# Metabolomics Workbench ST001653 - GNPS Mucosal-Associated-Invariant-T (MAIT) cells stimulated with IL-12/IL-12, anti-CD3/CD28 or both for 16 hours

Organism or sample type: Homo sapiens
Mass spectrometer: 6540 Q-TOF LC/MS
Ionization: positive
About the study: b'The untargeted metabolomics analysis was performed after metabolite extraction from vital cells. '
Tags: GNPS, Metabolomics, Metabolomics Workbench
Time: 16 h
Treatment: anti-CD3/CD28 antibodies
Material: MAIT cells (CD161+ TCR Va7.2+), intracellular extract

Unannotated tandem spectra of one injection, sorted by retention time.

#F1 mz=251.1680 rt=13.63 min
strong (>30%): 84.9583 128.9863 222.1191 140.9178 154.9987 139.0349 89.0591 193.0516 80.9484 202.9091 121.0628 143.0839 85.0640 139.9476
medium (5-30%): 190.9396 210.1587 123.0496 105.0712

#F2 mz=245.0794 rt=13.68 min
strong (>30%): 71.0866 189.0906 81.0941
medium (5-30%): 155.0304 229.2311 198.9135 71.1022 186.1862 145.9551 106.0843 74.0574
weak (<5%): 172.1704 198.9492

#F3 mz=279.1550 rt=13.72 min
strong (>30%): 201.8879 221.1141 84.9584 229.9127 80.9469 241.0784 226.1434
medium (5-30%): 199.1502 201.9264 93.0690
weak (<5%): 229.9861 201.9489 84.9995 201.9701 226.1891 241.1579

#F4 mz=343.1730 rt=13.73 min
strong (>30%): 343.1718
medium (5-30%): 257.1723 118.9694 82.9439 273.1672 326.2407 290.2047 252.8307 89.0850 285.1633
weak (<5%): 257.9233 89.0587 147.0116 123.1192 257.2372 206.9886 106.0632 119.0156

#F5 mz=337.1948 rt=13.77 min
strong (>30%): 337.1969 222.0344 242.2487 277.1454 298.0422 273.9886 274.8548
medium (5-30%): 156.0884 139.0114 107.0723 180.0975 242.7490 304.1153 221.2612 149.0950 319.2236
weak (<5%): 222.0952 139.0348

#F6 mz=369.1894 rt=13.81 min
strong (>30%): 237.1100 249.1460 244.8647 129.0521 169.0451 142.9385 279.1210 311.1481 217.1076 255.1147 353.1369 220.1498 292.9985 157.0464 207.0639 251.1198
medium (5-30%): 241.0460 80.9465

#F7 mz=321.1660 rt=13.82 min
strong (>30%): 162.9391 285.9436 304.1892 303.1584 277.0975 166.0025
medium (5-30%): 217.1203 257.9736 192.1384 275.1135 233.9673 264.9225 236.0954 280.7744
weak (<5%): 286.0093

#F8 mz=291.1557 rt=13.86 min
strong (>30%): 207.0712 242.9204 242.8560 84.9602 291.1585 96.0872
medium (5-30%): 119.0079 69.0683 131.8847 234.9267 178.0834 160.1297 141.8469 176.1481 178.1013
weak (<5%): 284.0660 242.9984 96.1279

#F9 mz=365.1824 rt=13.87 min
strong (>30%): 89.0601 137.0217 90.9768 365.1854 185.0418 80.9466 209.9032 140.1450 235.0344 224.1073 249.1065 245.2503
medium (5-30%): 247.1642 217.0742 235.0882 270.8596 320.1877 206.0783

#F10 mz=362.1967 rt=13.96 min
strong (>30%): 90.9760 329.0655 149.0226 241.1792 160.9946 67.0545 350.1833 203.0522 249.1245 182.1219 265.0402
medium (5-30%): 300.2859 277.0910 305.1685 158.9628 331.1501 94.0383 175.0598

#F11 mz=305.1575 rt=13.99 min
strong (>30%): 305.1591
medium (5-30%): 188.1647 71.0845 219.1320 224.9056 84.9592 204.9930 188.0336 75.0629
weak (<5%): 229.1481 288.1559 219.1638 264.1569 187.1606 233.8283 188.2225 161.0098 183.8956

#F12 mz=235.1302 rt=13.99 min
strong (>30%): 84.9589 191.8597 176.9261 81.0706 81.9618 175.1440 151.9201
medium (5-30%): 137.1026 168.0275 80.9466 163.1814 176.9604 191.8942
weak (<5%): 74.0474

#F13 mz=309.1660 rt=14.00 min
strong (>30%): 309.1635 150.0639 196.9085 123.0426 204.8638 71.0498 257.0767 260.1338
medium (5-30%): 166.0555 256.1333 250.1339 247.3038 237.1062 65.0065 226.1425 234.9256
weak (<5%): 250.1618 196.9668

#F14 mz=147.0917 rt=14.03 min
strong (>30%): 147.0932 64.9274 105.9525 75.0154
medium (5-30%): 131.0616 77.0362 84.9614 135.1037 65.0129 108.1367 106.0019
weak (<5%): 104.9313 84.9781 75.0389 109.0873 108.0789 64.9595 129.9962

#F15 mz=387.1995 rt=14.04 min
strong (>30%): 387.1997
medium (5-30%): 242.0521 355.8511 131.0688 123.0864 226.0120 330.2148 312.8369
weak (<5%): 100.9904 273.1294 156.9965 303.0086 276.8675 352.6592 341.1194 250.2156 351.7780 131.1200

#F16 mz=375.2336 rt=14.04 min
strong (>30%): 375.2365 148.9641
medium (5-30%): 73.0665 229.1158 285.9013 88.0774 263.1210 141.1023 179.0697 333.8338 309.1307 97.0272 322.8071 215.1414 315.1924 153.0490 359.1409 82.9430

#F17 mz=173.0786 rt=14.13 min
strong (>30%): 83.9276 133.9256 100.9330 73.9439 132.0007 96.9605 105.0687 81.0686 134.0547
medium (5-30%): 87.0738 85.9444 126.1098 133.9558
weak (<5%): 86.0078 96.9994 83.9735

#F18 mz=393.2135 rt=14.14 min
strong (>30%): 393.2147 364.1839 309.0951 363.1727 365.1569 159.0110 305.1713 278.8609 320.2224 259.0963 311.1188 195.0981 357.1240
medium (5-30%): 214.9188 60.0545 353.1096 145.0158 316.8633

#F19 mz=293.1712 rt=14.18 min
strong (>30%): 293.1717 201.1214 152.0289 233.1122 189.8484
medium (5-30%): 237.1469 236.0961 202.8703 96.9232 90.9733 237.1073 236.2120 106.8755 79.0632 181.1133 231.7321 207.1012
weak (<5%): 209.9937

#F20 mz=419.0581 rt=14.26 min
strong (>30%): 260.0218 154.0009 90.0626 243.9939 201.0481 174.0210 302.2716 197.9866 301.0703 402.3380 316.1493 211.0524
medium (5-30%): 345.0545 232.0295 408.0246 263.1209 374.9656 80.9471

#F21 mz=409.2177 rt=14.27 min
strong (>30%): 90.9790 279.1211 80.9483 315.0777 101.0561 204.0023 235.0944 365.2299 165.0530 266.1408 143.0709 377.2289 358.2489 346.0576 382.0067 251.1234 391.2461 265.1476

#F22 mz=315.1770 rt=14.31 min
strong (>30%): 315.1754
medium (5-30%): 95.0408 149.0909 212.1110 218.1118 257.1378 150.9727 124.1115 136.9296 270.2421
weak (<5%): 150.9830 64.9452 95.0835 149.1249 258.1550 149.1581

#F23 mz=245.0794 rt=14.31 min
strong (>30%): 74.0950 172.8626 117.9978 84.9572 163.1094 134.9183 229.1463 106.0853 201.1550 208.8593
medium (5-30%): 118.0230 64.0357 172.9041 84.9966
weak (<5%): 134.9692 172.9254 208.9098

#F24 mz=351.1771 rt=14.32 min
strong (>30%): 91.0535 351.1723 123.0393 193.0846 270.8130 265.0081 334.1707 210.0223 181.2068 174.0574
medium (5-30%): 176.1236 137.0570 219.9643 155.0304 265.0980 223.2425 275.7374 135.0977

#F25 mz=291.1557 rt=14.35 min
strong (>30%): 101.0581 186.0210 275.1681 291.1550 184.0269 172.0859 137.9620 221.0757 148.0783
medium (5-30%): 276.1536 160.8642 248.1601 92.0081 184.0518 101.0913 186.0818
weak (<5%): 101.1111 248.1942

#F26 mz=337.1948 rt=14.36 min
strong (>30%): 337.1986 162.0367 168.9033 204.8686 95.0096 252.1220 136.0623 144.0363
medium (5-30%): 195.0978 276.1632 276.1919 205.1052 183.0591 234.8376 193.0807 135.0380 162.1026 206.1185

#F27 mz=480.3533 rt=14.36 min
strong (>30%): 480.3540
medium (5-30%): 152.0234 90.9750 73.0279 295.1782 369.8001 280.1257 257.9412 463.2626 135.0012 278.8814 392.9978 259.9117 451.8766 208.9309 191.0122 99.0803
weak (<5%): 425.2133

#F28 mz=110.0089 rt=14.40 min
strong (>30%): 68.9813 82.0643
weak (<5%): 69.0238

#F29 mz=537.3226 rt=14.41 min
strong (>30%): 537.3233 517.9332
medium (5-30%): 519.2867 275.1274 89.0597 421.8028 403.7355 493.1911 445.8408 314.9033 216.9216 493.7326 490.8180 448.1819 242.0186 374.8128 434.7360 519.1039

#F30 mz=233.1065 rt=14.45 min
strong (>30%): 84.9603 97.0631 109.0299 135.1152 142.9996 121.9762
medium (5-30%): 174.9046 159.8858 80.9459 157.8952 136.0608 186.7991 160.1024 153.9980 136.1747
weak (<5%): 159.9146 97.1127 143.0648

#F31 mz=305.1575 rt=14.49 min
strong (>30%): 305.1580
medium (5-30%): 84.9602 69.0703 173.0457
weak (<5%): 240.2302 81.0018 286.8355 233.0697 189.1163 286.2777 217.1151 250.9310 196.0903 162.0883 207.8266 148.1203

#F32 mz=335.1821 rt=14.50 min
strong (>30%): 99.0792 223.0319 277.0892 335.1820 237.1059 114.0357 101.0612 97.0109 191.0661 291.2083 261.1794 75.0274 159.1160 288.1238 261.1183 189.0010 171.0313 95.0474

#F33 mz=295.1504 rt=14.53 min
strong (>30%): 123.0398 133.1021 175.1439 96.0490 169.0514 107.0478 166.0132 237.1132 77.0144 154.0445
medium (5-30%): 133.0662 235.9314 239.1517 179.1033 165.9794 181.8117 203.9769 140.9189

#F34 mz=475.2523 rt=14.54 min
strong (>30%): 475.2520
medium (5-30%): 389.8743 123.0424 444.1722 330.6825
weak (<5%): 458.2026 200.8780 332.8262 401.9264 427.4107 352.9183 322.8331 200.8940 322.8048 438.0722 91.0529 408.1187 324.0031

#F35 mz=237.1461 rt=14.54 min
strong (>30%): 106.0652 161.1308 165.9134 108.0752 84.9593 135.1180 103.1363
medium (5-30%): 191.1534 106.1172
weak (<5%): 108.1103 165.9696 108.1348

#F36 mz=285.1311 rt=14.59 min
strong (>30%): 62.9996 285.1310 199.0550 270.1491 226.9061 81.0611 67.0535 100.0730 109.1055
medium (5-30%): 140.1602 80.9539 67.8825 177.1369 106.9471 185.9874 233.1857
weak (<5%): 270.2116 100.1045

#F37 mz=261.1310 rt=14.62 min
strong (>30%): 261.1313 219.1750
medium (5-30%): 139.0357 198.9357 217.0927 84.9588 212.9442 107.9677 243.2491 214.1998 217.1189
weak (<5%): 224.8392 188.9053 252.0016 220.0674 219.2393

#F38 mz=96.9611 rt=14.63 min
strong (>30%): 62.9626
weak (<5%): 63.0031

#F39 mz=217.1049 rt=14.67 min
strong (>30%): 217.1047 84.9584 161.0907
medium (5-30%): 201.1639 97.9379 60.0427 71.0468 174.8750 204.8366 203.7949 133.0353
weak (<5%): 201.1931 85.0115 111.0796 203.1424 60.0587 73.0955 175.8404

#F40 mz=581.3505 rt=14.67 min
strong (>30%): 581.3510
medium (5-30%): 89.0600 90.9741 73.0271 82.9437 242.9215 491.0362 381.2213 379.8672 284.0827 449.7755 422.7703
weak (<5%): 468.8272 447.2862 437.8020 479.2642 524.3266 349.1802

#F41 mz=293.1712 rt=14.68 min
strong (>30%): 293.1724 234.1159 133.0600 165.0499 187.8811 278.1156 100.0777 103.0382
medium (5-30%): 275.7778 90.9754 177.1528 209.9375 177.0764 123.0793 235.1289 155.0626 246.1546 276.0073

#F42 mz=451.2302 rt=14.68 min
strong (>30%): 451.2292 395.1665 264.0681 123.0422 90.9771 259.1530 316.8682
medium (5-30%): 233.0668 131.0454 377.2467 211.0926 322.0784 436.2744 315.8963 321.1671 279.1520 351.1806 303.1821

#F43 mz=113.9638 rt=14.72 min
strong (>30%): 74.9999 72.9375 73.0040
medium (5-30%): 73.0330 75.0342

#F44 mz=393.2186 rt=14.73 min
strong (>30%): 393.2136 234.0538
medium (5-30%): 278.1059 231.1401 337.2823 323.0103 217.9277 265.0947 259.0823 165.0847 193.0807 363.2127 361.2237 333.1938 288.8554 197.0753 265.1122 377.1986

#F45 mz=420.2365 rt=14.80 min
strong (>30%): 333.1741 420.2390 71.0500 87.0458 335.1779 195.0645 284.8492 411.2555 286.8872
medium (5-30%): 273.1148 334.1691 350.7816 240.8824 205.0811 314.8746 324.2163 360.2221 272.9441

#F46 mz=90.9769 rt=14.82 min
strong (>30%): 85.9336
medium (5-30%): 74.2751 86.1401

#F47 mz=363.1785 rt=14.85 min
strong (>30%): 363.1770
medium (5-30%): 81.0432 249.1047 124.0411 69.0691 258.8181 152.0556 290.1525
weak (<5%): 291.1555 184.8644 136.1634 264.1554 84.9592 124.0729 184.8819 81.0837 133.1756 358.6757

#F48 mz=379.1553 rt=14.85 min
strong (>30%): 90.9756 185.0682 261.1473 321.2515 85.9966 234.0746 175.0704 349.1626 190.0834 128.0670 323.2629 347.1824 249.0574 184.2064 261.0567
medium (5-30%): 338.1667 278.2038 277.1784

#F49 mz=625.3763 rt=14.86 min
strong (>30%): 625.3759
medium (5-30%): 296.9189 429.8266 479.8412 449.6866 422.8806 243.0446 67.0130 420.8771 617.2899 556.8459 525.0748 424.8976 561.5167
weak (<5%): 580.8136 473.0616 430.7706 159.1085

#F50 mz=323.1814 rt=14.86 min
strong (>30%): 323.1804 71.0854
medium (5-30%): 291.1528 235.0933 131.0572 225.1671 69.0686 129.9872 237.0727 238.8535 233.0719 293.8380 277.0931 275.1602 226.9961 250.7881 91.0529 279.1576

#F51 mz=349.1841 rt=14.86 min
strong (>30%): 349.1884
medium (5-30%): 263.1245 148.1155 322.3964 107.9660 165.0870 135.0640 193.0850 291.1559 319.1441 163.0712 289.1735 164.0765
weak (<5%): 148.1400 291.1874 293.1272 225.0394 107.9857

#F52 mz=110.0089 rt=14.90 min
strong (>30%): 68.9828 83.9971
medium (5-30%): 67.9348 84.0235
weak (<5%): 84.0488

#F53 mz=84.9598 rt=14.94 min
strong (>30%): 82.8824

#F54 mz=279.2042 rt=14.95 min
strong (>30%): 279.2042 84.9607 237.1144 180.9092 164.0305 239.0896 70.9578 216.1224
medium (5-30%): 205.8354 239.0501 157.8946 198.9350 74.9111 180.9354 239.1850 81.0680
weak (<5%): 164.0713 85.0117

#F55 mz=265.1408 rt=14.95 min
strong (>30%): 236.1620 202.8885 91.0513 149.0918 209.0817 201.1897 71.0505 129.9861 236.8541 156.8879 265.1402 133.0604
medium (5-30%): 210.9653 236.2050 236.8885
weak (<5%): 116.8807 202.9687 130.0201

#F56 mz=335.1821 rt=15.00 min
strong (>30%): 335.1806 125.0196 204.0976
medium (5-30%): 191.1021 233.1123 250.1534 305.1737 318.2108 237.1070 320.2068 227.1742 205.0807 306.1699 307.7913 279.1910
weak (<5%): 125.0685 233.1486 216.7979

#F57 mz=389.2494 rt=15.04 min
strong (>30%): 389.2499
medium (5-30%): 175.0312 140.0789 359.1838 282.1767 99.0778 331.1884 101.0713 354.3665 240.1933
weak (<5%): 109.0727 359.2426 164.8951 275.1080 213.1510 328.3070 331.2258 319.2547

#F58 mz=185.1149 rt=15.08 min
strong (>30%): 96.9614 130.1582 84.9605 99.9667 132.1038 122.9651 159.0903 122.1018 103.9529
medium (5-30%): 98.9595 71.0829 131.8732 132.1419 97.0163
weak (<5%): 74.0953 99.0149 84.9892 69.9067

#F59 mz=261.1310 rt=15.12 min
strong (>30%): 261.1307
medium (5-30%): 215.2219 84.9588 214.2161 123.0474 191.0664 186.9190 135.0125 243.2525 74.0608 224.9041
weak (<5%): 209.7934 240.1352 258.8013 142.9067 135.0365 143.8795 215.2618

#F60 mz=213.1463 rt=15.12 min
strong (>30%): 140.9134 84.9591 71.0475 71.0837 60.0801 213.1453
medium (5-30%): 198.0583
weak (<5%): 140.9642 85.0068
